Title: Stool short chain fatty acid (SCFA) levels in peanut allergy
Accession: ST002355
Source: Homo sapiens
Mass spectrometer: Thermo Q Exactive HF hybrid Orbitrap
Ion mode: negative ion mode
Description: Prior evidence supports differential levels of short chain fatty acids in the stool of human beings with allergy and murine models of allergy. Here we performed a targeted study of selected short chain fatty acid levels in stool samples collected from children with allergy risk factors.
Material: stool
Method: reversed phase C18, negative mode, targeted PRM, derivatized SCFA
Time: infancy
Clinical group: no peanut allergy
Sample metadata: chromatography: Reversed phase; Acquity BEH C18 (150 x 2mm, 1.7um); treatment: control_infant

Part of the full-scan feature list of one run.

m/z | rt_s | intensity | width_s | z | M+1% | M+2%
248.8910 | 418 | 5.5e3 | 2 | - | - | -
174.9147 | 419 | 2.5e4 | 7 | - | - | -
308.9592 | 419 | 1.1e4 | 2 | - | - | -
239.0149 | 419 | 9.1e3 | 5 | - | - | -
242.8760 | 419 | 7.7e3 | 2 | - | - | -
318.8753 | 419 | 5.8e3 | 20 | - | - | -
489.8717 | 419 | 5.3e3 | 2 | - | - | -
170.9410 | 419 | 1.7e4 | 32 | - | - | -
228.9602 | 419 | 8.6e3 | 27 | - | - | -
181.9371 | 419 | 7.6e3 | 33 | - | - | -
316.9065 | 419 | 7.1e3 | 34 | - | - | -
189.8886 | 419 | 5.9e3 | 2 | - | - | -
296.8826 | 419 | 5.9e3 | 2 | - | - | -
303.9323 | 419 | 5.9e3 | 2 | - | - | -
222.9192 | 419 | 5.6e3 | 2 | - | - | -
396.8827 | 419 | 5.2e3 | 2 | - | - | -
166.0137 | 419 | 6.5e3 | 5 | - | - | -
151.0392 | 419 | 6.0e3 | 18 | - | - | -
294.9153 | 419 | 5.9e3 | 5 | - | - | -
334.8811 | 419 | 5.9e3 | 2 | - | - | -
199.9393 | 420 | 6.7e3 | 5 | - | - | -
354.8968 | 420 | 6.0e3 | 5 | - | - | -
193.0502 | 420 | 5.9e3 | 20 | - | - | -
166.9260 | 420 | 8.6e3 | 8 | - | - | -
316.8749 | 420 | 8.0e3 | 14 | - | - | -
156.8943 | 420 | 7.4e3 | 5 | - | - | -
239.1229 | 420 | 6.3e3 | 5 | - | - | -
180.9120 | 420 | 6.1e3 | 19 | - | - | -
420.8603 | 420 | 5.7e3 | 9 | - | - | -
158.8923 | 420 | 5.2e3 | 3 | - | - | -
199.0585 | 420 | 5.1e3 | 9 | - | - | -
276.9800 | 420 | 5.0e3 | 7 | - | - | -
296.8906 | 420 | 8.2e3 | 22 | - | - | -
300.9195 | 420 | 5.1e3 | 7 | - | - | -
333.8958 | 420 | 6.7e3 | 5 | - | - | -
384.8630 | 420 | 6.3e3 | 13 | - | - | -
402.8993 | 420 | 5.6e3 | 8 | - | - | -
321.1572 | 420 | 5.4e3 | 6 | - | - | -
489.8302 | 421 | 6.2e3 | 8 | - | - | -
213.0555 | 421 | 1.5e4 | 3 | - | - | -
233.9467 | 421 | 1.5e4 | 64 | - | - | -
209.0791 | 421 | 1.1e4 | 11 | - | - | -
328.8950 | 421 | 9.7e3 | 35 | - | - | -
489.8717 | 421 | 5.6e3 | 3 | - | - | -
174.9137 | 422 | 2.6e4 | 9 | - | - | -
363.8700 | 422 | 8.1e3 | 15 | - | - | -
280.0942 | 422 | 7.4e3 | 3 | - | - | -
351.1316 | 422 | 6.7e3 | 2 | - | - | -
174.9982 | 422 | 5.5e3 | 2 | - | - | -
240.9031 | 422 | 5.7e3 | 2 | - | - | -
216.9664 | 422 | 5.4e3 | 6 | - | - | -
361.8728 | 422 | 2.1e4 | 64 | - | - | -
307.8564 | 422 | 1.5e4 | 65 | - | - | -
204.9664 | 422 | 1.2e4 | 65 | - | - | -
268.8688 | 422 | 5.8e3 | 2 | - | - | -
256.9373 | 422 | 6.2e3 | 3 | - | - | -
290.8738 | 422 | 6.1e3 | 6 | - | - | -
261.8926 | 422 | 5.1e3 | 16 | - | - | -
335.1002 | 423 | 7.9e3 | 3 | - | - | -
301.9346 | 423 | 7.2e3 | 10 | - | - | -
416.1332 | 423 | 6.0e3 | 3 | - | - | -
443.8318 | 423 | 5.0e3 | 4 | - | - | -
416.8475 | 423 | 5.2e3 | 4 | - | - | -
339.9088 | 423 | 8.2e3 | 28 | - | - | -
173.1178 | 423 | 5.4e3 | 2 | - | - | -
442.1487 | 424 | 2.6e4 | 3 | - | - | -
420.8418 | 424 | 2.4e4 | 66 | - | - | -
399.9204 | 424 | 1.6e4 | 65 | - | - | -
495.8468 | 424 | 9.2e3 | 45 | - | - | -
324.8592 | 424 | 7.0e3 | 24 | - | - | -
247.9239 | 424 | 2.1e4 | 66 | - | - | -
359.1406 | 424 | 1.1e4 | 4 | - | - | -
277.8770 | 424 | 1.0e4 | 65 | - | - | -
243.0103 | 424 | 7.0e3 | 12 | - | - | -
174.9962 | 424 | 2.3e4 | 11 | - | - | -
181.0156 | 424 | 1.2e4 | 13 | - | - | -
174.9159 | 424 | 6.7e3 | 3 | - | - | -
301.0309 | 424 | 5.3e3 | 2 | - | - | -
294.9152 | 424 | 5.2e3 | 5 | - | - | -
234.9342 | 425 | 6.3e3 | 62 | - | - | -
165.9299 | 425 | 5.1e3 | 11 | - | - | -
293.8852 | 425 | 1.3e4 | 66 | - | - | -
327.8974 | 425 | 6.6e3 | 18 | - | - | -
350.8588 | 426 | 6.2e3 | 20 | - | - | -
240.9110 | 426 | 2.0e4 | 60 | - | - | -
171.0194 | 426 | 6.4e3 | 8 | - | - | -
222.9616 | 426 | 8.3e3 | 25 | - | - | -
183.9126 | 426 | 6.8e3 | 5 | - | - | -
415.8672 | 426 | 6.7e3 | 17 | - | - | -
392.8702 | 426 | 6.3e3 | 19 | - | - | -
355.8557 | 426 | 5.8e3 | 7 | - | - | -
287.0448 | 426 | 3.1e4 | 3 | - | - | -
293.1260 | 426 | 1.9e4 | 3 | - | - | -
222.9061 | 426 | 5.7e3 | 6 | - | - | -
468.8974 | 426 | 5.6e3 | 5 | - | - | -
365.9027 | 426 | 5.4e3 | 5 | - | - | -
192.9323 | 426 | 5.0e3 | 5 | - | - | -
302.8995 | 427 | 2.5e4 | 137 | - | - | -
241.0389 | 427 | 1.6e4 | 3 | - | - | -
223.0283 | 427 | 1.4e4 | 2 | - | - | -
308.0528 | 427 | 6.8e3 | 2 | - | - | -
384.8755 | 427 | 5.4e3 | 20 | - | - | -
305.9179 | 427 | 1.4e4 | 67 | - | - | -
278.9714 | 427 | 7.0e3 | 41 | - | - | -
356.1217 | 427 | 5.1e3 | 2 | - | - | -
340.0790 | 427 | 9.9e3 | 3 | - | - | -
171.9404 | 427 | 5.4e3 | 3 | - | - | -
396.8824 | 427 | 5.1e3 | 8 | - | - | -
333.8952 | 428 | 5.9e3 | 11 | - | - | -
199.8989 | 428 | 9.3e3 | 5 | - | - | -
279.1102 | 428 | 8.2e3 | 3 | - | - | -
184.9498 | 428 | 5.0e3 | 4 | - | - | -
205.9355 | 428 | 3.6e4 | 1 | - | - | -
290.8738 | 429 | 6.2e3 | 13 | - | - | -
382.9119 | 429 | 5.1e3 | 10 | - | - | -
245.1606 | 429 | 7.8e3 | 29 | - | - | -
288.9149 | 429 | 5.2e3 | 10 | - | - | -
215.0097 | 429 | 2.4e4 | 2 | - | - | -
227.0925 | 429 | 1.8e4 | 26 | - | - | -
163.9406 | 429 | 9.3e3 | 26 | - | - | -
339.8850 | 429 | 8.4e3 | 24 | - | - | -
199.0972 | 429 | 5.1e3 | 8 | - | - | -
174.9978 | 430 | 1.7e4 | 5 | - | - | -
235.9924 | 430 | 8.9e3 | 5 | - | - | -
429.8602 | 430 | 9.7e3 | 24 | - | - | -
171.0194 | 430 | 5.7e3 | 14 | - | - | -
172.9407 | 430 | 3.0e4 | 66 | - | - | -
356.9245 | 430 | 6.6e3 | 7 | - | - | -
381.0517 | 430 | 6.0e3 | 3 | - | - | -
222.8858 | 431 | 7.0e3 | 43 | - | - | -
265.9109 | 431 | 8.5e3 | 23 | - | - | -
201.9320 | 431 | 7.8e3 | 36 | - | - | -
417.9256 | 431 | 8.9e3 | 47 | - | - | -
199.9393 | 431 | 7.1e3 | 47 | - | - | -
301.0309 | 431 | 5.5e3 | 12 | - | - | -
241.1579 | 432 | 6.3e3 | 2 | - | - | -
180.0409 | 432 | 2.2e4 | 3 | - | - | -
190.8880 | 432 | 8.3e3 | 49 | - | - | -
292.8708 | 432 | 5.1e3 | 12 | - | - | -
489.8302 | 433 | 5.4e3 | 6 | - | - | -
395.1690 | 433 | 2.4e4 | 2 | - | - | -
368.1500 | 433 | 6.8e3 | 2 | - | - | -
384.8629 | 433 | 5.1e3 | 4 | - | - | -
378.1789 | 434 | 1.7e4 | 2 | - | - | -
239.1289 | 434 | 5.6e3 | 19 | - | - | -
475.8605 | 434 | 5.1e3 | 12 | - | - | -
174.9143 | 434 | 2.4e4 | 5 | - | - | -
241.8826 | 434 | 1.7e4 | 66 | - | - | -
332.1732 | 434 | 1.4e4 | 2 | - | - | -
207.9185 | 434 | 8.6e3 | 63 | - | - | -
352.8726 | 434 | 7.1e3 | 27 | - | - | -
227.9667 | 434 | 5.9e3 | 24 | - | - | -
237.9561 | 434 | 5.5e3 | 3 | - | - | -
199.8992 | 434 | 1.0e4 | 6 | - | - | -
324.9430 | 434 | 6.4e3 | 17 | - | - | -
183.9126 | 434 | 5.5e3 | 4 | - | - | -
198.9222 | 434 | 5.2e3 | 6 | - | - | -
216.9370 | 434 | 5.0e3 | 15 | - | - | -
174.9961 | 435 | 2.3e4 | 2 | - | - | -
317.0895 | 435 | 1.3e4 | 3 | - | - | -
444.8917 | 435 | 5.1e3 | 2 | - | - | -
196.9461 | 435 | 9.5e3 | 2 | - | - | -
267.8871 | 435 | 5.0e3 | 14 | - | - | -
241.8922 | 435 | 7.1e3 | 47 | - | - | -
264.9096 | 435 | 5.9e3 | 10 | - | - | -
481.8774 | 435 | 5.8e3 | 20 | - | - | -
209.1854 | 436 | 1.7e4 | 2 | - | - | -
359.1407 | 436 | 7.9e3 | 2 | - | - | -
296.1446 | 436 | 3.5e4 | 3 | 1 | 13 | -
390.0169 | 436 | 1.4e4 | 2 | - | - | -
407.1190 | 436 | 1.3e4 | 2 | - | - | -
223.9019 | 436 | 8.5e3 | 21 | - | - | -
392.0147 | 436 | 6.8e3 | 2 | - | - | -
420.8602 | 436 | 5.3e3 | 4 | - | - | -
361.1136 | 437 | 2.6e4 | 3 | - | - | -
235.8613 | 437 | 1.3e4 | 19 | - | - | -
429.1011 | 437 | 7.5e3 | 2 | - | - | -
210.9296 | 437 | 5.9e3 | 2 | - | - | -
298.8877 | 437 | 5.6e3 | 9 | - | - | -
422.9455 | 437 | 5.1e3 | 9 | - | - | -
182.9211 | 437 | 1.0e4 | 37 | - | - | -
170.8703 | 437 | 5.6e3 | 17 | - | - | -
294.1232 | 437 | 5.4e3 | 2 | - | - | -
214.1446 | 437 | 7.7e3 | 11 | - | - | -
468.8974 | 437 | 7.2e3 | 7 | - | - | -
489.8300 | 437 | 5.9e3 | 17 | - | - | -
441.8933 | 438 | 5.6e3 | 3 | - | - | -
182.0645 | 438 | 1.4e4 | 3 | - | - | -
181.0159 | 438 | 1.2e4 | 2 | - | - | -
267.8482 | 438 | 6.7e3 | 16 | - | - | -
207.9842 | 438 | 5.8e3 | 40 | - | - | -
174.9962 | 439 | 2.5e4 | 8 | - | - | -
248.9001 | 439 | 2.0e4 | 67 | - | - | -
400.9725 | 439 | 1.7e4 | 4 | - | - | -
236.0558 | 439 | 1.2e4 | 3 | - | - | -
356.1107 | 439 | 1.2e4 | 3 | - | - | -
252.0992 | 439 | 1.0e4 | 3 | - | - | -
303.0433 | 439 | 8.5e3 | 3 | - | - | -
392.9410 | 439 | 8.0e3 | 4 | - | - | -
219.9311 | 439 | 7.7e3 | 6 | - | - | -
402.8993 | 439 | 6.5e3 | 18 | - | - | -
187.9339 | 439 | 6.3e3 | 15 | - | - | -
312.0842 | 439 | 2.0e4 | 3 | - | - | -
396.0367 | 439 | 9.4e3 | 3 | - | - | -
390.9439 | 439 | 8.8e3 | 5 | - | - | -
172.9820 | 439 | 6.2e3 | 62 | - | - | -
243.1239 | 439 | 6.0e3 | 13 | - | - | -
274.9606 | 439 | 5.9e3 | 23 | - | - | -
478.9889 | 439 | 3.3e4 | 4 | 1 | 15 | -
411.0014 | 439 | 2.2e4 | 4 | - | - | -
307.8909 | 439 | 1.6e4 | 65 | - | - | -
348.0029 | 439 | 1.1e4 | 5 | - | - | -
191.0458 | 439 | 1.1e4 | 4 | - | - | -
364.0463 | 439 | 8.8e3 | 3 | - | - | -
360.9748 | 439 | 7.9e3 | 20 | - | - | -
339.9123 | 439 | 7.9e3 | 6 | - | - | -
355.8557 | 439 | 6.4e3 | 18 | - | - | -
357.9752 | 439 | 6.0e3 | 3 | - | - | -
179.0457 | 439 | 2.3e4 | 3 | - | - | -
235.0494 | 439 | 1.8e4 | 3 | - | - | -
346.0048 | 439 | 1.5e4 | 4 | - | - | -
370.0273 | 439 | 7.2e3 | 3 | - | - | -
180.8123 | 439 | 6.6e3 | 13 | - | - | -
489.8717 | 439 | 6.2e3 | 15 | - | - | -
168.9196 | 439 | 6.1e3 | 23 | - | - | -
294.1102 | 439 | 5.7e3 | 2 | - | - | -
287.9130 | 439 | 5.2e3 | 14 | - | - | -
278.0785 | 440 | 2.4e4 | 3 | - | - | -
402.0537 | 440 | 2.1e4 | 3 | - | - | -
366.9646 | 440 | 1.7e4 | 5 | - | - | -
368.0039 | 440 | 1.4e4 | 3 | - | - | -
351.9012 | 440 | 8.2e3 | 63 | - | - | -
330.0719 | 440 | 7.2e3 | 3 | - | - | -
367.9725 | 440 | 6.6e3 | 4 | - | - | -
214.9484 | 440 | 6.3e3 | 48 | - | - | -
369.9994 | 440 | 6.3e3 | 3 | - | - | -
184.8892 | 440 | 6.0e3 | 21 | - | - | -
231.9555 | 440 | 5.9e3 | 53 | - | - | -
209.8335 | 440 | 5.4e3 | 7 | - | - | -
207.8364 | 440 | 1.6e4 | 21 | - | - | -
385.9395 | 440 | 9.2e3 | 20 | - | - | -
482.8780 | 440 | 7.1e3 | 18 | - | - | -
272.9445 | 440 | 6.7e3 | 22 | - | - | -
166.0138 | 440 | 6.6e3 | 11 | - | - | -
193.9263 | 440 | 6.0e3 | 14 | - | - | -
265.0708 | 440 | 5.7e3 | 4 | - | - | -
174.9141 | 440 | 2.4e4 | 9 | - | - | -
217.8654 | 440 | 1.7e4 | 65 | - | - | -
235.8614 | 440 | 1.3e4 | 12 | - | - | -
180.9292 | 440 | 1.2e4 | 13 | - | - | -
199.8991 | 440 | 1.0e4 | 6 | - | - | -
350.1111 | 440 | 8.6e3 | 4 | - | - | -
187.8884 | 440 | 6.7e3 | 3 | - | - | -
235.9926 | 440 | 5.7e3 | 1 | - | - | -
188.8871 | 440 | 5.7e3 | 40 | - | - | -
300.9194 | 440 | 5.0e3 | 4 | - | - | -
296.0212 | 441 | 9.2e3 | 2 | - | - | -
280.9386 | 441 | 9.1e3 | 9 | - | - | -
173.1178 | 441 | 5.1e3 | 3 | - | - | -
151.0392 | 441 | 5.0e3 | 7 | - | - | -
441.8933 | 441 | 5.4e3 | 2 | - | - | -
239.1289 | 441 | 5.3e3 | 19 | - | - | -
165.9299 | 441 | 5.2e3 | 10 | - | - | -
203.1478 | 441 | 2.8e4 | 3 | - | - | -
269.9064 | 441 | 7.3e3 | 63 | - | - | -
249.9050 | 441 | 6.4e3 | 56 | - | - | -
483.2106 | 441 | 1.1e4 | 3 | - | - | -
456.1916 | 441 | 1.1e4 | 2 | - | - | -
363.9726 | 441 | 5.4e3 | 5 | - | - | -
310.1050 | 441 | 5.1e3 | 2 | - | - | -
215.8683 | 442 | 2.7e4 | 63 | - | - | -
215.0096 | 442 | 2.5e4 | 1 | - | - | -
199.8990 | 442 | 8.5e3 | 3 | - | - | -
271.9247 | 442 | 7.3e3 | 27 | - | - | -
392.8702 | 442 | 7.4e3 | 36 | - | - | -
284.9323 | 442 | 5.4e3 | 7 | - | - | -
453.9272 | 443 | 5.3e3 | 5 | - | - | -
446.1437 | 443 | 5.1e3 | 2 | - | - | -
272.9545 | 443 | 7.2e3 | 44 | - | - | -
376.0711 | 443 | 7.2e3 | 3 | - | - | -
415.8673 | 443 | 5.2e3 | 6 | - | - | -
267.8871 | 443 | 5.1e3 | 2 | - | - | -
334.1186 | 443 | 2.7e4 | 4 | 1 | 19 | -
365.8894 | 443 | 8.9e3 | 3 | - | - | -
410.1379 | 444 | 1.7e4 | 4 | - | - | -
297.1419 | 444 | 1.2e4 | 4 | - | - | -
333.8953 | 444 | 6.7e3 | 5 | - | - | -
489.8717 | 444 | 5.7e3 | 3 | - | - | -
393.0357 | 444 | 2.2e4 | 4 | 1 | 22 | 77
279.0738 | 444 | 1.4e4 | 3 | - | - | -
273.9236 | 444 | 7.8e3 | 64 | - | - | -
166.9427 | 444 | 5.3e3 | 3 | - | - | -
363.8891 | 444 | 5.1e3 | 7 | - | - | -
432.1198 | 444 | 1.1e4 | 3 | - | - | -
323.9007 | 444 | 6.4e3 | 20 | - | - | -
378.0691 | 444 | 5.3e3 | 3 | - | - | -
456.8795 | 444 | 5.3e3 | 3 | - | - | -
426.1032 | 444 | 5.3e3 | 2 | - | - | -
342.1502 | 444 | 5.2e3 | 2 | - | - | -
333.1249 | 444 | 1.1e4 | 4 | - | - | -
174.9975 | 445 | 1.8e4 | 1 | - | - | -
235.9918 | 445 | 9.1e3 | 1 | - | - | -
181.0168 | 445 | 9.1e3 | 1 | - | - | -
300.9194 | 445 | 6.5e3 | 2 | - | - | -
200.1289 | 445 | 6.0e3 | 3 | - | - | -
199.8992 | 445 | 8.9e3 | 3 | - | - | -
288.9149 | 445 | 5.5e3 | 9 | - | - | -
444.8917 | 445 | 5.3e3 | 4 | - | - | -
198.9222 | 445 | 5.3e3 | 12 | - | - | -
390.8923 | 445 | 5.0e3 | 4 | - | - | -
329.1027 | 446 | 3.0e4 | 3 | - | - | -
407.1191 | 446 | 6.2e3 | 3 | - | - | -
215.0096 | 446 | 1.9e4 | 2 | - | - | -
361.1136 | 446 | 1.8e4 | 3 | - | - | -
390.0169 | 446 | 1.0e4 | 2 | - | - | -
164.8954 | 446 | 5.0e3 | 6 | - | - | -
174.9961 | 446 | 2.1e4 | 3 | - | - | -
331.0997 | 446 | 1.1e4 | 2 | - | - | -
340.0225 | 446 | 9.3e3 | 3 | - | - | -
199.0972 | 446 | 8.2e3 | 15 | - | - | -
373.1007 | 446 | 6.1e3 | 3 | - | - | -
345.8647 | 446 | 5.8e3 | 7 | - | - | -
380.9233 | 446 | 5.7e3 | 6 | - | - | -
392.0146 | 446 | 6.5e3 | 3 | - | - | -
255.9221 | 447 | 8.5e3 | 21 | - | - | -
357.1254 | 447 | 8.4e3 | 3 | - | - | -
199.8991 | 447 | 9.3e3 | 1 | - | - | -
339.9103 | 447 | 7.7e3 | 10 | - | - | -
298.8877 | 447 | 5.6e3 | 11 | - | - | -
369.9222 | 447 | 5.6e3 | 4 | - | - | -
166.0138 | 448 | 1.5e4 | 4 | - | - | -
328.1169 | 448 | 2.0e4 | 3 | - | - | -
222.0883 | 448 | 5.2e3 | 2 | - | - | -
256.9374 | 448 | 5.1e3 | 33 | - | - | -
210.0518 | 448 | 3.4e4 | 3 | - | - | -
242.8756 | 448 | 7.3e3 | 18 | - | - | -
237.9076 | 448 | 5.1e3 | 7 | - | - | -
393.0858 | 448 | 1.8e4 | 3 | - | - | -
421.9890 | 448 | 1.5e4 | 3 | - | - | -
178.0252 | 448 | 1.5e4 | 3 | - | - | -
439.0911 | 448 | 9.2e3 | 3 | - | - | -
187.8731 | 448 | 5.5e3 | 8 | - | - | -
391.1129 | 448 | 5.2e3 | 2 | - | - | -
173.1178 | 448 | 5.1e3 | 23 | - | - | -
374.9070 | 449 | 2.7e4 | 139 | - | - | -
423.9868 | 449 | 1.1e4 | 3 | - | - | -
287.9060 | 449 | 9.6e3 | 64 | - | - | -
199.8990 | 449 | 7.5e3 | 4 | - | - | -
420.8602 | 449 | 5.2e3 | 11 | - | - | -
174.9141 | 449 | 2.2e4 | 3 | - | - | -
152.9246 | 449 | 7.0e3 | 28 | - | - | -
270.9488 | 449 | 5.1e3 | 5 | - | - | -
389.1801 | 449 | 9.8e3 | 18 | - | - | -
274.9606 | 449 | 6.2e3 | 37 | - | - | -
350.8588 | 449 | 7.0e3 | 36 | - | - | -
151.0392 | 449 | 5.4e3 | 9 | - | - | -
199.0584 | 450 | 5.1e3 | 6 | - | - | -
468.8973 | 450 | 5.0e3 | 4 | - | - | -
365.8892 | 450 | 7.9e3 | 1 | - | - | -
444.8918 | 450 | 5.9e3 | 32 | - | - | -
170.8703 | 450 | 5.1e3 | 14 | - | - | -
366.8880 | 451 | 5.8e3 | 28 | - | - | -
165.9300 | 451 | 5.5e3 | 13 | - | - | -
267.8483 | 451 | 6.2e3 | 34 | - | - | -
354.8964 | 451 | 5.5e3 | 4 | - | - | -
441.8931 | 451 | 5.3e3 | 3 | - | - | -
167.0707 | 452 | 5.5e3 | 13 | - | - | -
204.0412 | 452 | 5.4e3 | 5 | - | - | -
286.0836 | 452 | 8.8e3 | 3 | - | - | -
199.8988 | 452 | 7.7e3 | 4 | - | - | -
463.8966 | 452 | 8.3e3 | 65 | - | - | -
322.1956 | 452 | 8.2e3 | 14 | - | - | -
333.8952 | 452 | 5.8e3 | 9 | - | - | -
220.9127 | 452 | 5.2e3 | 6 | - | - | -
348.9910 | 453 | 5.7e3 | 2 | - | - | -
263.8896 | 453 | 5.6e3 | 2 | - | - | -
434.8731 | 453 | 5.5e3 | 8 | - | - | -
334.8810 | 453 | 5.3e3 | 20 | - | - | -
196.0247 | 453 | 1.2e4 | 6 | - | - | -
271.1359 | 453 | 8.1e3 | 3 | - | - | -
199.8991 | 454 | 8.4e3 | 3 | - | - | -
400.9099 | 454 | 7.1e3 | 41 | - | - | -
215.0097 | 454 | 2.2e4 | 1 | - | - | -
235.8616 | 454 | 9.1e3 | 9 | - | - | -
339.9111 | 454 | 6.8e3 | 10 | - | - | -
174.9153 | 454 | 1.8e4 | 4 | - | - | -
208.0361 | 454 | 1.5e4 | 3 | - | - | -
416.8474 | 454 | 5.6e3 | 6 | - | - | -
267.8871 | 455 | 5.2e3 | 13 | - | - | -
187.9339 | 455 | 6.1e3 | 40 | - | - | -
174.9132 | 455 | 1.6e4 | 5 | - | - | -
222.0019 | 455 | 5.1e3 | 7 | - | - | -
376.1681 | 456 | 2.2e4 | 3 | 1 | 21 | -
242.8755 | 456 | 7.3e3 | 12 | - | - | -
441.8932 | 456 | 5.5e3 | 2 | - | - | -
174.9967 | 456 | 2.5e4 | 12 | - | - | -
254.9418 | 456 | 5.5e3 | 11 | - | - | -
235.9905 | 456 | 1.3e4 | 16 | - | - | -
181.0159 | 456 | 1.2e4 | 11 | - | - | -
468.8976 | 456 | 5.2e3 | 6 | - | - | -
